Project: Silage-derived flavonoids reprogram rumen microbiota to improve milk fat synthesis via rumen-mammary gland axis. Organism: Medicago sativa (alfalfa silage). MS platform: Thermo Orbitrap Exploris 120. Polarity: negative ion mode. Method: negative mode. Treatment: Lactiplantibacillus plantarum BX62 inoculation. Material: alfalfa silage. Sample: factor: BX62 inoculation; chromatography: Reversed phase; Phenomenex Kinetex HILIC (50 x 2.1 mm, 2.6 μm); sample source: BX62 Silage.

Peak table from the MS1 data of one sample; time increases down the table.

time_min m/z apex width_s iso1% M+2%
3.79 388.196 9.9e5 16 - -
3.79 317.113 9.7e5 2 - -
3.79 311.055 3.3e6 3 18 -
3.79 448.235 2.4e6 3 - -
3.79 925.477 2.2e6 3 53 -
3.79 431.264 1.8e6 9 - -
3.79 883.450 1.6e6 3 118 -
3.79 948.480 1.5e6 3 92 -
3.79 414.218 1.5e6 4 - -
3.79 107.944 1.3e6 3 - -
3.79 685.117 1.2e6 4 - -
3.79 411.202 1.1e6 4 - -
3.79 423.168 1.1e6 6 - -
3.79 283.060 1.0e6 4 - -
3.79 445.279 9.7e5 4 - -
3.80 415.162 4.9e6 6 21 -
3.80 112.987 3.7e6 3 - -
3.80 426.284 3.5e6 3 25 -
3.80 942.467 3.3e6 5 82 -
3.80 795.412 3.1e6 3 52 -
3.80 1007.453 2.4e6 4 57 49
3.80 273.169 2.0e6 4 - -
3.80 163.040 1.7e6 4 - -
3.80 1007.995 1.1e6 3 - -
3.80 579.271 9.9e5 6 - -
3.80 367.223 9.8e5 2 - -
3.80 963.485 4.8e6 3 119 -
3.80 361.177 2.8e6 9 28 34
3.80 913.439 2.7e6 4 47 -
3.80 165.128 2.0e6 3 - -
3.80 400.241 1.7e6 4 - -
3.80 555.352 1.3e6 3 - -
3.80 349.139 1.2e6 4 - -
3.80 351.133 1.2e6 6 - -
3.81 209.117 2.3e6 3 - -
3.81 389.123 2.3e6 5 - -
3.81 695.434 2.1e6 3 45 -
3.81 434.723 2.0e6 5 - -
3.81 843.435 2.0e6 5 42 -
3.81 281.175 1.8e6 6 - -
3.81 947.606 1.8e6 3 56 -
3.81 795.934 1.8e6 2 - -
3.81 348.180 1.7e6 3 - -
3.81 173.117 1.3e6 3 - -
3.82 898.453 6.7e6 3 94 -
3.82 475.123 2.4e6 4 27 -
3.82 599.081 2.0e6 3 - -
3.82 405.084 1.8e6 5 - -
3.82 683.398 1.7e6 4 44 -
3.82 380.206 1.0e6 3 - -
3.82 655.360 9.8e5 3 - -
3.82 244.154 7.7e6 3 15 -
3.82 283.154 4.6e6 3 19 -
3.82 649.212 4.0e6 4 33 -
3.82 290.142 2.4e6 4 - -
3.82 507.092 1.7e6 7 - -
3.82 991.464 1.2e6 3 57 -
3.82 323.079 1.2e6 5 - -
3.82 722.404 1.1e6 2 71 -
3.82 557.368 9.6e5 3 - -
3.83 825.926 4.4e6 3 24 -
3.83 890.456 2.9e6 3 83 -
3.83 299.185 1.7e6 3 - -
3.83 817.428 1.2e6 4 - -
3.83 572.378 1.1e6 3 - -
3.83 818.434 2.5e6 3 64 -
3.83 317.195 2.4e6 4 - -
3.83 745.908 2.2e6 3 47 -
3.83 179.107 2.1e6 3 - -
3.83 969.465 1.8e6 4 75 -
3.83 259.190 1.6e6 6 - -
3.83 781.435 1.6e6 4 - -
3.83 677.351 1.4e6 6 - -
3.83 949.619 1.4e6 3 65 -
3.83 617.221 1.1e6 6 - -
3.83 368.243 1.1e6 3 - -
3.83 91.715 1.0e6 3 - -
3.84 581.288 2.3e6 3 70 -
3.84 993.611 1.4e6 4 61 -
3.84 337.164 9.7e5 12 - -
3.85 392.227 7.9e6 3 21 -
3.85 377.159 6.5e6 3 24 -
3.85 752.394 4.2e6 4 58 -
3.85 503.248 1.9e6 10 28 -
3.85 995.625 1.7e6 3 50 -
3.85 788.406 1.4e6 3 119 -
3.85 309.100 1.2e6 6 - -
3.85 817.930 1.1e6 4 - -
3.85 1007.591 1.0e6 3 66 -
3.85 517.315 1.0e6 3 - -
3.85 594.277 2.6e6 8 72 -
3.85 745.406 2.4e6 3 44 -
3.85 429.157 2.4e6 3 34 -
3.85 74.381 2.4e6 2 - -
3.85 265.143 2.0e6 3 - -
3.85 251.128 2.0e6 6 - -
3.85 463.085 1.7e6 9 51 -
3.85 715.377 1.5e6 3 88 -
3.85 681.452 1.5e6 3 - -
3.85 411.235 1.5e6 4 - -
